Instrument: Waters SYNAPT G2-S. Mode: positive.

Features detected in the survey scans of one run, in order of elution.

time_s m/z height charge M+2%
257 736.488 3.1e3 - -
260 774.564 6.9e3 - -
260 550.418 6.5e3 - -
260 394.303 2.5e3 - -
260 639.946 2.2e3 - -
265 645.400 3.0e3 - -
265 114.092 2.5e3 - -
268 458.274 1.3e4 - -
268 471.287 1.1e4 - -
268 752.516 3.6e3 - -
268 421.333 2.9e3 - -
268 465.334 2.4e3 - -
268 74.097 2.4e3 - -
268 579.863 2.0e3 - -
271 661.462 2.0e3 - -
271 288.252 1.7e3 - -
274 337.273 5.0e3 - -
274 470.332 4.3e3 1 -
274 535.335 2.7e3 - -
274 952.579 1.9e3 - -
274 457.322 1.7e3 - -
277 485.302 7.6e3 - -
277 566.427 2.6e3 - -
277 114.111 2.4e3 - -
277 316.264 2.1e3 - -
277 199.181 1.8e3 - -
277 516.301 1.8e3 - -
280 798.562 5.6e3 - -
280 472.288 3.7e3 1 -
283 537.353 2.5e3 - -
283 172.095 2.2e3 - -
283 129.102 2.0e3 - -
283 980.594 1.8e3 - -
286 609.880 3.2e3 - -
286 262.114 3.2e3 - -
286 667.414 2.7e3 - -
286 824.575 2.2e3 - -
286 996.604 1.7e3 - -
289 521.380 2.4e3 - -
289 277.216 1.7e3 - -
294 469.329 1.3e4 - -
294 459.276 6.3e3 - -
294 355.078 3.1e3 - -
294 449.365 2.5e3 - -
294 198.186 2.1e3 - -
297 308.207 3.2e3 - -
297 409.181 2.4e3 - -
297 321.131 2.3e3 - -
297 353.266 1.9e3 - -
297 231.251 1.9e3 - -
300 717.465 1.0e4 - -
300 464.836 3.4e3 - -
300 486.306 2.6e3 - -
300 341.265 2.1e3 - -
303 631.894 3.1e3 - -
303 665.464 2.7e3 - -
303 230.165 2.7e3 - -
303 621.439 2.5e3 - -
303 536.403 1.9e3 - -
306 826.536 1.1e4 - -
306 800.576 7.6e3 - -
306 822.562 3.4e3 - -
309 727.449 2.7e3 - -
309 892.537 2.4e3 - -
309 601.875 2.2e3 - -
309 705.938 2.1e3 - -
309 503.309 1.9e3 - -
309 952.579 1.8e3 - -
309 210.160 1.8e3 - -
312 132.102 2.2e3 - -
315 563.419 2.6e3 - -
315 587.868 2.4e3 - -
315 563.403 2.3e3 - -
315 749.463 1.9e3 - -
315 123.117 1.8e3 - -
318 557.348 3.1e3 - -
318 540.447 2.2e3 - -
318 604.354 2.1e3 - -
323 749.038 2.4e3 - -
323 242.284 1.9e3 - -
323 331.215 1.8e3 - -
326 709.420 5.1e3 - -
326 693.448 3.5e3 - -
329 337.273 7.1e3 - -
332 663.456 2.2e3 - -
335 792.558 7.3e3 - -
335 612.556 2.9e3 - -
338 735.437 9.0e3 - -
338 133.068 2.1e3 - -
338 327.078 1.9e3 - -
341 727.952 1.9e3 - -
344 195.186 3.1e3 - -
344 503.329 2.6e3 - -
344 195.149 2.0e3 - -
344 303.232 2.0e3 - -
344 302.248 1.9e3 - -
344 407.336 1.8e3 - -
347 697.933 2.3e3 - -
347 261.148 2.0e3 - -
352 601.519 1.4e4 - -
